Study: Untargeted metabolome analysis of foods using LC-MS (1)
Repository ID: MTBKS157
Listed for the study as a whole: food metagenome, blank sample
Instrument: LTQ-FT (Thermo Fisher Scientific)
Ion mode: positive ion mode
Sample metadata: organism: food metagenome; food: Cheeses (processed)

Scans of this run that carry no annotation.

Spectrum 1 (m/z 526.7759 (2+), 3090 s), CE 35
887.425 [100]; 562.285 [71]; 491.285 [60]; 735.367 [26]; 788.356 [25]; 444.222 [20]; 318.222 [11]; 166.071 [7]; 247.097 [5]; 430.251 [4]

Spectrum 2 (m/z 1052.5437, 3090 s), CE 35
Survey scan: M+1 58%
736.440 [100]; 888.488 [49]; 735.417 [38]; 807.458 [27]; 737.410 [24]; 889.444 [15]; 491.301 [13]; 806.596 [13]; 492.314 [11]; 789.406 [10]

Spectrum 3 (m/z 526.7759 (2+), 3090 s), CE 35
887.424 [100]; 562.278 [78]; 491.286 [72]; 888.542 [39]; 735.409 [30]; 444.379 [27]; 788.355 [23]; 563.283 [17]; 492.344 [14]; 318.109 [10]

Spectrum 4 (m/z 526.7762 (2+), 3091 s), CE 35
887.545 [100]; 562.323 [71]; 491.332 [65]; 735.499 [29]; 788.384 [25]; 444.177 [18]; 318.129 [11]; 166.097 [6]; 247.055 [5]; 806.476 [4]

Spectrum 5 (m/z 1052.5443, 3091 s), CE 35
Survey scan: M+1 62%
736.402 [100]; 737.473 [52]; 888.531 [46]; 889.451 [41]; 735.384 [31]; 807.464 [26]; 808.447 [20]; 492.327 [16]; 887.681 [12]; 491.252 [12]

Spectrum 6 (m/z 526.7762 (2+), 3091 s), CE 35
887.486 [100]; 562.311 [85]; 491.312 [83]; 888.491 [41]; 735.416 [29]; 788.397 [28]; 444.390 [24]; 563.355 [23]; 318.166 [17]; 492.376 [15]

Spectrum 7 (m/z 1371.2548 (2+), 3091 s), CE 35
1997.197 [100]; 1926.705 [43]; 1951.955 [20]; 1993.865 [20]; 1972.134 [7]; 1943.178 [5]; 1921.302 [4]; 1986.021 [4]; 1894.648 [4]; 1995.105 [3]

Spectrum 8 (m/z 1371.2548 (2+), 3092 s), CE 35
1972.413 [100]; 1989.667 [88]; 1982.761 [55]; 1855.173 [23]; 1965.808 [22]; 1986.884 [21]; 1995.252 [16]; 1998.638 [16]; 1970.617 [16]; 1977.373 [16]

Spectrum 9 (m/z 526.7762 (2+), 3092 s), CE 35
887.468 [100]; 562.284 [78]; 491.283 [67]; 888.495 [43]; 444.348 [29]; 788.380 [27]; 735.450 [26]; 563.271 [24]; 318.204 [16]; 789.450 [13]

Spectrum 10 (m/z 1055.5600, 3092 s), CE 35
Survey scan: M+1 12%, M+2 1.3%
737.420 [100]; 736.567 [89]; 738.511 [54]; 889.491 [53]; 890.424 [41]; 808.463 [35]; 888.786 [28]; 735.636 [23]; 809.552 [20]; 492.305 [19]

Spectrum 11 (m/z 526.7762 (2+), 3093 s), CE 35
562.299 [100]; 887.490 [99]; 491.290 [93]; 888.453 [76]; 563.301 [38]; 735.452 [35]; 444.494 [33]; 492.327 [28]; 788.379 [27]; 318.116 [19]

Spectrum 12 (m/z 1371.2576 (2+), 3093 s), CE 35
1981.106 [100]; 1956.245 [77]; 1986.186 [76]; 1947.839 [56]; 1809.007 [19]; 1991.808 [19]; 1910.843 [17]; 1873.154 [16]; 1958.982 [14]; 1967.588 [12]

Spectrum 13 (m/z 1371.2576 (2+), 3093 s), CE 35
1058.617 [100]; 1057.635 [84]; 1686.849 [77]; 1685.839 [77]; 1999.587 [55]; 1667.940 [47]; 1684.860 [41]; 1980.027 [37]; 1909.985 [36]; 1059.597 [31]

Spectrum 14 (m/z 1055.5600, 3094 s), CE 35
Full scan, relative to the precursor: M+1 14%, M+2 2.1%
737.423 [100]; 736.450 [68]; 889.470 [64]; 808.477 [30]; 738.445 [24]; 888.491 [20]; 890.554 [19]; 807.464 [17]; 735.412 [17]; 492.372 [14]

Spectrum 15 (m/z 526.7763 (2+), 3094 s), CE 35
888.466 [100]; 491.276 [65]; 887.436 [58]; 562.231 [57]; 563.291 [57]; 492.301 [43]; 889.496 [30]; 736.436 [22]; 789.460 [21]; 445.018 [21]

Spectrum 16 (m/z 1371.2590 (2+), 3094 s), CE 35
1981.486 [100]; 1991.159 [62]; 1982.453 [58]; 1685.916 [48]; 1058.565 [34]; 1687.001 [33]; 1057.583 [29]; 1684.930 [18]; 1059.665 [17]; 1667.937 [15]

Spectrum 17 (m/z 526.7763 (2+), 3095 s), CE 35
888.509 [100]; 563.341 [75]; 889.484 [65]; 491.307 [53]; 492.334 [50]; 562.313 [49]; 736.452 [29]; 789.427 [25]; 887.617 [24]; 444.658 [22]

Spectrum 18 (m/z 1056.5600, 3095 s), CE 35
738.467 [100]; 739.458 [92]; 737.484 [90]; 890.508 [65]; 891.478 [60]; 736.549 [42]; 809.439 [33]; 810.451 [33]; 889.428 [27]; 808.424 [24]

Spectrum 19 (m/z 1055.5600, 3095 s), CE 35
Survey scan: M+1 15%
737.393 [100]; 736.420 [68]; 889.524 [58]; 738.496 [39]; 808.437 [34]; 890.520 [31]; 888.701 [27]; 735.423 [17]; 807.398 [13]; 492.350 [12]

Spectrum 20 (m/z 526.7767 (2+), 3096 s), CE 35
562.318 [100]; 887.462 [90]; 491.292 [79]; 888.498 [76]; 563.281 [41]; 444.477 [38]; 492.383 [31]; 735.416 [30]; 788.357 [24]; 789.393 [18]

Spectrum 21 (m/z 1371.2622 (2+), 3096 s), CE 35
1929.857 [100]; 1989.900 [75]; 1940.045 [71]; 1957.244 [57]; 1956.205 [46]; 1987.861 [46]; 1974.143 [37]; 1986.646 [20]; 1968.331 [17]; 1971.013 [17]

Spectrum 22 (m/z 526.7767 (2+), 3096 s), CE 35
888.469 [100]; 563.291 [74]; 491.295 [48]; 562.292 [47]; 889.455 [45]; 492.315 [41]; 736.432 [29]; 887.601 [28]; 444.655 [26]; 789.409 [20]

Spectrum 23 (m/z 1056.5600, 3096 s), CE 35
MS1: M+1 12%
738.402 [100]; 737.400 [64]; 891.535 [62]; 739.408 [58]; 890.487 [37]; 809.562 [28]; 736.326 [23]; 889.627 [23]; 810.517 [21]; 494.374 [14]

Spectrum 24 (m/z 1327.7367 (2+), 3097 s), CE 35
1962.603 [100]; 1956.000 [79]; 1976.974 [78]; 1981.132 [76]; 1967.524 [31]; 1941.573 [29]; 1966.034 [26]; 1969.986 [25]; 1959.094 [25]; 1971.898 [22]

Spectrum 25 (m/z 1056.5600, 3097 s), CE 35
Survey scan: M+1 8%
738.443 [100]; 737.336 [67]; 739.391 [67]; 891.509 [65]; 890.433 [63]; 809.399 [32]; 736.391 [27]; 810.499 [23]; 889.521 [21]; 493.299 [17]

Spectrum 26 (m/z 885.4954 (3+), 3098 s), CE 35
799.451 [100]; 835.755 [74]; 1057.601 [63]; 908.460 [28]; 1597.915 [27]; 1920.107 [23]; 566.462 [21]; 1090.510 [17]; 1925.661 [17]; 749.973 [15]

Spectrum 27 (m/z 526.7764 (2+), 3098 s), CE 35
888.461 [100]; 563.269 [72]; 491.299 [49]; 562.295 [47]; 492.285 [41]; 889.469 [41]; 736.407 [31]; 444.540 [19]; 887.427 [18]; 789.344 [17]

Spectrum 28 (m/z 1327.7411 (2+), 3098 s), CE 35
1949.258 [100]; 1981.767 [81]; 1930.467 [44]; 1984.141 [38]; 1858.709 [36]; 1965.169 [34]; 1948.430 [33]; 1951.694 [32]; 1797.026 [27]; 1992.051 [25]

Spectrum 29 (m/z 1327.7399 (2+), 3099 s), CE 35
1914.003 [100]; 1887.945 [84]; 1859.472 [53]; 1936.096 [50]; 1929.931 [48]; 1992.292 [36]; 1981.522 [26]; 1946.043 [21]; 1944.326 [17]; 1938.067 [14]

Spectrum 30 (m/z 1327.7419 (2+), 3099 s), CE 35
1970.482 [100]; 1922.850 [99]; 1895.162 [85]; 1997.781 [83]; 1985.762 [79]; 1983.295 [69]; 1597.818 [65]; 1929.144 [54]; 1903.658 [53]; 1962.619 [47]

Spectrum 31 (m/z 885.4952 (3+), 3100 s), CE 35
1951.800 [100]; 1995.655 [51]; 1971.104 [41]; 1942.912 [27]; 1947.943 [26]; 1836.442 [21]; 1946.388 [16]; 1987.495 [15]; 1983.242 [14]; 1996.966 [13]

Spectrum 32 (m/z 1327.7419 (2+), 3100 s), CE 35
1968.740 [100]; 1993.353 [80]; 1829.589 [68]; 1918.333 [49]; 1952.825 [38]; 1999.469 [31]; 1981.155 [29]; 1925.706 [26]; 1911.082 [24]; 1994.040 [21]

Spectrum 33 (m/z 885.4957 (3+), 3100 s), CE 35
1998.927 [100]; 1928.107 [49]; 1846.533 [35]; 1983.699 [34]; 1964.707 [27]; 1994.777 [25]; 1980.524 [23]; 1915.304 [16]; 1880.354 [16]; 1916.696 [15]

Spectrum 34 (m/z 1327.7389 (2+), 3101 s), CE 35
1999.829 [100]; 1965.199 [83]; 1997.845 [45]; 1963.223 [38]; 1868.654 [33]; 1986.767 [27]; 1855.686 [26]; 1865.137 [25]; 1992.233 [25]; 1995.843 [22]

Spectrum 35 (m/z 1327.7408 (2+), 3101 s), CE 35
1983.449 [100]; 1931.345 [56]; 1975.604 [45]; 1978.837 [40]; 1882.872 [30]; 1999.823 [29]; 1973.034 [28]; 1920.424 [24]; 1950.016 [24]; 1994.847 [21]

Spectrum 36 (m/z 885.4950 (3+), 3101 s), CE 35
1997.900 [100]; 1989.505 [68]; 1998.957 [56]; 1908.670 [49]; 1974.278 [41]; 1938.263 [32]; 1899.760 [24]; 1992.057 [22]; 1957.402 [19]; 1828.429 [18]

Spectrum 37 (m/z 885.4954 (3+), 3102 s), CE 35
1976.113 [100]; 1992.145 [90]; 1954.729 [66]; 1977.429 [55]; 1999.093 [31]; 1982.051 [27]; 1942.325 [16]; 1969.289 [14]; 1964.089 [12]; 1772.550 [10]

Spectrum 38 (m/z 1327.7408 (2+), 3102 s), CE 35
1996.464 [100]; 1910.955 [30]; 1970.936 [29]; 1904.170 [10]; 1973.084 [10]; 1917.173 [9]; 1857.713 [8]; 1993.371 [7]; 1980.724 [7]; 1994.776 [6]

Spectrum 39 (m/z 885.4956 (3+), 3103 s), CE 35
835.909 [100]; 799.568 [88]; 1057.609 [47]; 1966.089 [40]; 1998.790 [28]; 566.295 [26]; 1953.444 [23]; 1597.807 [22]; 908.453 [21]; 1921.768 [21]

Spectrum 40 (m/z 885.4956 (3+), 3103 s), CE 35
1904.212 [100]; 1992.343 [67]; 799.383 [45]; 1999.856 [39]; 1965.214 [36]; 1845.330 [36]; 1932.209 [32]; 835.851 [32]; 1919.375 [30]; 1983.826 [29]

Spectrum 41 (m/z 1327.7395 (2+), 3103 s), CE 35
1977.551 [100]; 1997.914 [60]; 1972.362 [45]; 1936.300 [36]; 1835.819 [32]; 1970.542 [30]; 1993.737 [30]; 1986.995 [19]; 1959.314 [16]; 1997.086 [16]

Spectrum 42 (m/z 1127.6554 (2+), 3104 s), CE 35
1961.804 [100]; 1069.195 [93]; 1012.722 [55]; 1151.765 [51]; 1460.933 [45]; 1995.756 [41]; 1103.636 [37]; 1814.120 [25]; 1956.516 [23]; 1264.840 [22]

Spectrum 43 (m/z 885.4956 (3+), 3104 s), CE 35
835.971 [100]; 799.633 [97]; 1057.573 [38]; 1090.879 [21]; 566.380 [20]; 1948.756 [18]; 1988.432 [18]; 1032.650 [16]; 908.505 [16]; 1058.629 [15]

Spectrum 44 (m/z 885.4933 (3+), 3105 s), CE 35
1954.508 [100]; 1980.147 [39]; 1898.826 [21]; 1997.353 [12]; 1996.672 [10]; 1965.483 [7]; 1991.390 [6]; 1986.134 [5]; 799.516 [4]; 1934.731 [3]

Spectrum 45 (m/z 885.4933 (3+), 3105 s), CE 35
836.005 [100]; 799.640 [100]; 1057.586 [42]; 750.100 [21]; 566.312 [16]; 1058.547 [16]; 908.548 [15]; 1597.771 [14]; 1032.671 [12]; 1952.969 [10]

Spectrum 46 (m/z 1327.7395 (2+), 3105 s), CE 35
1874.957 [100]; 1997.253 [33]; 1939.160 [29]; 1981.762 [18]; 1995.140 [12]; 1940.876 [12]; 1922.658 [12]; 1920.758 [10]; 1970.159 [8]; 1958.549 [7]

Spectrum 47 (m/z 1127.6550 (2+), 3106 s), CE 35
1069.288 [100]; 1012.743 [83]; 1991.836 [69]; 1460.946 [63]; 1151.775 [53]; 1977.697 [44]; 1103.564 [42]; 1814.008 [33]; 1264.805 [26]; 898.814 [22]

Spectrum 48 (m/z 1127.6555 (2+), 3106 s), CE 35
1969.850 [100]; 1995.881 [94]; 1986.266 [54]; 1999.438 [46]; 1994.159 [44]; 1950.778 [41]; 1963.246 [33]; 1890.983 [28]; 1927.458 [27]; 1972.550 [24]

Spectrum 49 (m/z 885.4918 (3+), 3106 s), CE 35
1924.195 [100]; 1998.233 [96]; 1942.304 [64]; 1937.587 [60]; 1938.639 [44]; 1932.407 [35]; 1934.820 [27]; 1974.062 [17]; 1986.907 [13]; 1993.680 [12]

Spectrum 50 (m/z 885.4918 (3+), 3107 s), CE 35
835.986 [100]; 799.653 [92]; 1057.589 [36]; 566.341 [16]; 1058.618 [15]; 1995.830 [13]; 749.864 [12]; 1045.283 [11]; 908.516 [11]; 1597.841 [11]

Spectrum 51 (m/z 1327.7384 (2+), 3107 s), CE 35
1991.715 [100]; 1989.613 [16]; 1983.842 [15]; 1058.679 [14]; 1755.506 [11]; 1057.636 [11]; 1882.272 [10]; 1994.531 [10]; 1581.007 [9]; 1962.669 [9]

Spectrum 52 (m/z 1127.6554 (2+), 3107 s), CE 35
1069.302 [100]; 1012.792 [80]; 1151.799 [58]; 1460.993 [55]; 1103.583 [38]; 898.729 [26]; 1094.781 [26]; 1814.018 [25]; 1512.918 [24]; 1993.310 [21]

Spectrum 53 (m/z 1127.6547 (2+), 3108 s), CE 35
1996.273 [100]; 1986.069 [86]; 1991.264 [79]; 1967.516 [75]; 1846.200 [55]; 1899.465 [39]; 1845.428 [32]; 1998.580 [27]; 1012.597 [27]; 1896.973 [25]

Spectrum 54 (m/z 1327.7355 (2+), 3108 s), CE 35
1888.116 [100]; 1951.875 [55]; 1971.620 [40]; 1903.971 [27]; 1926.209 [23]; 1057.651 [23]; 1981.233 [19]; 1580.891 [16]; 1889.104 [15]; 1984.024 [15]

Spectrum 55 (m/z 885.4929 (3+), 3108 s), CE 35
836.261 [100]; 799.783 [73]; 1953.490 [40]; 1987.043 [33]; 1057.614 [30]; 1058.562 [28]; 800.503 [25]; 1966.679 [23]; 1998.558 [21]; 566.381 [17]

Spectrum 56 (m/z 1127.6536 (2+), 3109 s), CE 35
1069.495 [100]; 1012.892 [70]; 1151.779 [49]; 1461.008 [44]; 1103.535 [32]; 1461.991 [30]; 1152.783 [28]; 1978.820 [24]; 1814.023 [24]; 1965.609 [21]

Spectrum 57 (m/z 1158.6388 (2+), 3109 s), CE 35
1968.219 [100]; 1973.568 [66]; 1992.557 [59]; 1972.559 [35]; 1926.518 [24]; 1946.310 [22]; 1991.831 [17]; 684.656 [17]; 1009.699 [16]; 1793.510 [15]

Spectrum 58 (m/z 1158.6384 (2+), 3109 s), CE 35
1987.925 [100]; 1981.698 [31]; 1994.577 [22]; 1997.383 [13]; 1959.890 [11]; 683.432 [11]; 1982.703 [10]; 1952.260 [8]; 1008.514 [8]; 1922.880 [8]

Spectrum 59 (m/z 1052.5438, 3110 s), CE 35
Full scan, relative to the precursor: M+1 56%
735.387 [100]; 887.408 [53]; 806.388 [30]; 491.264 [18]; 788.467 [12]; 570.342 [10]; 1034.480 [4]; 471.377 [4]; 562.365 [3]; 326.220 [3]

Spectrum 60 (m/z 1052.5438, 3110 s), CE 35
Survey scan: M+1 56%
735.383 [100]; 736.495 [68]; 887.452 [48]; 888.478 [42]; 806.421 [26]; 807.452 [22]; 491.331 [20]; 570.366 [13]; 788.446 [13]; 492.385 [9]

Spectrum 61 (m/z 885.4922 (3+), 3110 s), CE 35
836.304 [100]; 799.776 [72]; 1984.841 [35]; 1058.568 [27]; 1057.629 [23]; 1976.274 [21]; 800.508 [20]; 1090.992 [14]; 1924.590 [14]; 1996.886 [13]

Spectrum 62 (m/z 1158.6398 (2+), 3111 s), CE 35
1950.749 [100]; 1950.031 [73]; 1919.319 [63]; 1981.599 [50]; 1009.555 [47]; 684.515 [39]; 1990.384 [34]; 1835.052 [33]; 1999.124 [29]; 682.449 [22]

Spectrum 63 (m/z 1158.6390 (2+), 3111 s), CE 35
1008.578 [100]; 683.472 [70]; 1963.881 [41]; 682.455 [39]; 1007.738 [35]; 1009.642 [31]; 1979.679 [28]; 1972.091 [15]; 909.550 [14]; 684.531 [14]

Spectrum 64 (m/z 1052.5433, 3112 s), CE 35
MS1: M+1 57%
735.373 [100]; 887.539 [48]; 806.455 [27]; 491.253 [18]; 570.310 [11]; 788.375 [11]; 562.409 [5]; 869.485 [4]; 1034.568 [4]; 641.400 [3]

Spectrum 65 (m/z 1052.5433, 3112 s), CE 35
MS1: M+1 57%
735.402 [100]; 736.373 [81]; 888.407 [45]; 887.436 [43]; 806.403 [29]; 807.413 [26]; 491.232 [23]; 570.262 [13]; 492.328 [11]; 788.427 [8]

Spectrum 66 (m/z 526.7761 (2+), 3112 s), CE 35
887.419 [100]; 562.274 [77]; 491.287 [60]; 735.359 [33]; 788.356 [26]; 444.143 [20]; 318.110 [13]; 166.113 [8]; 247.067 [6]; 430.293 [5]

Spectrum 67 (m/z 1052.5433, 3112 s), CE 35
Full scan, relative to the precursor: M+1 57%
736.450 [100]; 888.502 [68]; 735.577 [56]; 807.458 [32]; 737.491 [15]; 492.334 [14]; 887.644 [14]; 491.300 [14]; 789.447 [14]; 889.502 [11]

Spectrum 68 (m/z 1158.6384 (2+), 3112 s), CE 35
1995.243 [100]; 1983.596 [73]; 1009.787 [41]; 1977.129 [39]; 1848.425 [31]; 1998.228 [31]; 1989.605 [29]; 683.464 [29]; 682.508 [28]; 1940.639 [27]

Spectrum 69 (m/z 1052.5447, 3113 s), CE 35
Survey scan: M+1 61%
735.471 [100]; 887.425 [50]; 806.412 [25]; 491.248 [17]; 570.336 [11]; 788.473 [9]; 1034.564 [6]; 562.397 [5]; 471.353 [4]; 859.415 [3]

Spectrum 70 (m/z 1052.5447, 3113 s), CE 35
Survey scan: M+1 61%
735.407 [100]; 887.450 [56]; 736.478 [33]; 806.403 [26]; 888.546 [25]; 491.277 [20]; 807.442 [12]; 570.324 [10]; 788.428 [10]; 562.363 [6]

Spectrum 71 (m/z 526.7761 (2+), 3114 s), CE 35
887.426 [100]; 562.313 [83]; 491.373 [64]; 788.391 [34]; 735.394 [31]; 444.260 [20]; 318.165 [11]; 166.024 [7]; 246.990 [6]; 806.451 [5]

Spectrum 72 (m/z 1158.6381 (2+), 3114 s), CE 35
1008.601 [100]; 1009.675 [60]; 683.462 [56]; 682.432 [42]; 684.387 [27]; 1007.537 [20]; 1956.190 [19]; 1977.168 [16]; 1984.252 [15]; 1873.823 [15]

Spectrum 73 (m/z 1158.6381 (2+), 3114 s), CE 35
1259.663 [100]; 1057.561 [79]; 1260.832 [37]; 1058.604 [29]; 1009.598 [14]; 1964.379 [13]; 683.600 [12]; 1084.452 [11]; 1242.686 [9]; 1241.767 [9]

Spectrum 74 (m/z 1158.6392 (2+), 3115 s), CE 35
1259.652 [100]; 1057.621 [83]; 1260.726 [55]; 1058.593 [36]; 1988.484 [29]; 1983.459 [23]; 1902.974 [22]; 1981.135 [20]; 1993.770 [19]; 1930.389 [14]

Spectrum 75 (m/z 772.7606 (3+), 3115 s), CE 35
1992.329 [100]; 1913.631 [17]; 1967.765 [15]; 1998.276 [14]; 1856.000 [13]; 1971.573 [13]; 1964.840 [13]; 1975.309 [9]; 1994.198 [8]; 1860.432 [7]

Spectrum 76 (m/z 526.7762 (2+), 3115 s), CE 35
887.522 [100]; 562.349 [69]; 491.276 [60]; 735.378 [26]; 788.414 [26]; 444.246 [19]; 318.185 [10]; 166.042 [8]; 247.147 [6]; 806.431 [3]

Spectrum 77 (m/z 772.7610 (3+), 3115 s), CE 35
1998.925 [100]; 1995.138 [77]; 1987.791 [23]; 1929.828 [22]; 1874.588 [21]; 1997.778 [21]; 1976.974 [19]; 1868.496 [18]; 1935.491 [15]; 1957.520 [14]

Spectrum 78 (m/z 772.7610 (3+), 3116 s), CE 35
723.157 [100]; 630.451 [66]; 1057.522 [42]; 1259.638 [33]; 908.529 [26]; 1978.586 [26]; 1084.125 [23]; 580.912 [17]; 921.569 [14]; 583.382 [11]

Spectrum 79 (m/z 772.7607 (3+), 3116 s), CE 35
1951.132 [100]; 1980.513 [14]; 1929.973 [12]; 1956.838 [11]; 1782.068 [8]; 1978.187 [7]; 1953.556 [7]; 1900.090 [6]; 1923.879 [6]; 1885.610 [5]

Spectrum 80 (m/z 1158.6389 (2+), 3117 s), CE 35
1259.639 [100]; 1057.575 [84]; 1999.421 [27]; 1260.681 [24]; 1058.575 [20]; 1241.770 [12]; 1963.146 [12]; 1009.544 [11]; 1841.877 [11]; 1993.481 [8]

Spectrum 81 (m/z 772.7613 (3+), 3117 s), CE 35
723.168 [100]; 630.425 [89]; 1057.564 [53]; 1259.594 [51]; 1979.604 [34]; 908.443 [32]; 1975.067 [29]; 1084.225 [27]; 580.727 [21]; 1997.232 [16]

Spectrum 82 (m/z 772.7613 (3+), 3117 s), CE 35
1960.275 [100]; 1927.367 [60]; 723.012 [25]; 1953.824 [25]; 1990.749 [22]; 1818.953 [19]; 1942.178 [17]; 1057.629 [15]; 630.502 [14]; 1259.605 [13]

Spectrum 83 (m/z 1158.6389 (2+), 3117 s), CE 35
1260.685 [100]; 1057.597 [78]; 1259.716 [74]; 1058.579 [72]; 1986.729 [60]; 1242.722 [17]; 1241.721 [16]; 1843.029 [13]; 1261.730 [11]; 1008.765 [9]

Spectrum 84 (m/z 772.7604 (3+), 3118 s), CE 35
723.085 [100]; 1993.791 [75]; 630.483 [51]; 1991.651 [48]; 1958.728 [40]; 1990.314 [37]; 1903.514 [35]; 1057.667 [32]; 1259.742 [30]; 1949.536 [28]

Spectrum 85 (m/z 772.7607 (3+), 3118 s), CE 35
1985.353 [100]; 1981.346 [97]; 1987.516 [43]; 1971.853 [29]; 1856.619 [28]; 1998.107 [27]; 1977.999 [26]; 1994.047 [16]; 1979.183 [13]; 1993.244 [12]

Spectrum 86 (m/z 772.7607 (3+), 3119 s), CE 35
723.144 [100]; 630.460 [75]; 1057.581 [47]; 1259.629 [45]; 1084.186 [33]; 908.562 [28]; 1893.296 [27]; 1966.683 [25]; 1999.557 [16]; 580.717 [15]

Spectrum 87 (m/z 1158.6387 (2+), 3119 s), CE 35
1260.749 [100]; 1259.720 [81]; 1058.627 [66]; 1057.604 [65]; 1927.191 [35]; 1870.197 [22]; 1261.843 [22]; 1989.136 [19]; 1059.505 [17]; 1990.341 [15]

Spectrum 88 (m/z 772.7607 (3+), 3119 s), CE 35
723.233 [100]; 630.519 [55]; 1057.625 [34]; 1084.426 [29]; 1945.272 [24]; 1259.689 [23]; 1945.959 [17]; 908.577 [16]; 1260.690 [16]; 921.686 [15]

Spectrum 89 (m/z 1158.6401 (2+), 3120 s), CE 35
1260.733 [100]; 1057.620 [96]; 1259.624 [93]; 1058.594 [71]; 1242.675 [20]; 1972.790 [19]; 1842.971 [19]; 1241.790 [18]; 1059.719 [13]; 683.453 [11]

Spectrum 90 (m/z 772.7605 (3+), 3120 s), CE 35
723.335 [100]; 630.497 [57]; 1084.403 [34]; 1057.635 [33]; 1259.703 [23]; 1260.718 [20]; 1058.576 [17]; 908.432 [15]; 581.075 [11]; 909.619 [10]

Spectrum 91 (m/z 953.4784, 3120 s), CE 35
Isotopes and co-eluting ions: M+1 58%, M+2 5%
638.365 [100]; 641.459 [85]; 788.436 [82]; 785.389 [33]; 473.299 [19]; 760.474 [16]; 326.176 [16]; 613.470 [14]; 935.536 [12]; 471.306 [9]

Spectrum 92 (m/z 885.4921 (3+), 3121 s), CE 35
836.254 [100]; 799.813 [85]; 1058.601 [26]; 1057.594 [23]; 750.247 [19]; 800.600 [17]; 566.377 [16]; 1598.783 [14]; 1032.747 [11]; 1909.619 [11]

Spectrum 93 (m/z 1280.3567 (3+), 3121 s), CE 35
1951.479 [100]; 1994.611 [33]; 1073.518 [17]; 1996.311 [10]; 1734.857 [10]; 1484.896 [8]; 1383.657 [7]; 1969.908 [7]; 1965.031 [7]; 1074.854 [5]

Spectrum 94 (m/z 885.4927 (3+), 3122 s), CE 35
1960.838 [100]; 1958.169 [99]; 1994.305 [92]; 1978.887 [76]; 1900.124 [65]; 1961.536 [49]; 1899.410 [47]; 1997.874 [46]; 1890.241 [46]; 1852.279 [24]

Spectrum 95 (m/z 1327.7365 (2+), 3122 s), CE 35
1925.369 [100]; 1975.935 [47]; 1855.891 [34]; 1957.514 [32]; 1965.444 [31]; 1772.102 [30]; 1884.098 [25]; 1985.305 [19]; 1869.754 [19]; 1935.867 [18]

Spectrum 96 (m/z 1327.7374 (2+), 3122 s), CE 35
1958.252 [100]; 1986.354 [93]; 1978.640 [92]; 1987.701 [73]; 1896.140 [68]; 1889.692 [46]; 1969.042 [36]; 1845.081 [26]; 1968.022 [21]; 1934.693 [18]

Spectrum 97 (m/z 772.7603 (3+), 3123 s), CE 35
723.289 [100]; 630.508 [55]; 1084.389 [35]; 1057.570 [26]; 1259.685 [24]; 1260.668 [19]; 908.573 [18]; 1058.541 [16]; 921.742 [14]; 581.041 [12]

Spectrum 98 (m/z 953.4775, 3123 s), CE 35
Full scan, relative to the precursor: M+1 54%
638.382 [100]; 788.460 [93]; 641.362 [80]; 785.450 [44]; 473.300 [27]; 613.342 [19]; 326.209 [19]; 760.379 [16]; 770.456 [12]; 542.386 [11]

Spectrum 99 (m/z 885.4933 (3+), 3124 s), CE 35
1985.673 [100]; 1912.199 [79]; 1988.280 [71]; 1983.962 [60]; 1990.160 [56]; 1945.888 [55]; 1965.612 [53]; 1967.589 [42]; 1991.042 [34]; 1981.460 [34]

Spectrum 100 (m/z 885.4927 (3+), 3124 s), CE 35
1975.917 [100]; 835.883 [98]; 799.571 [91]; 1943.471 [61]; 1057.639 [51]; 1912.020 [33]; 1927.560 [26]; 566.418 [22]; 1978.374 [20]; 1976.559 [19]
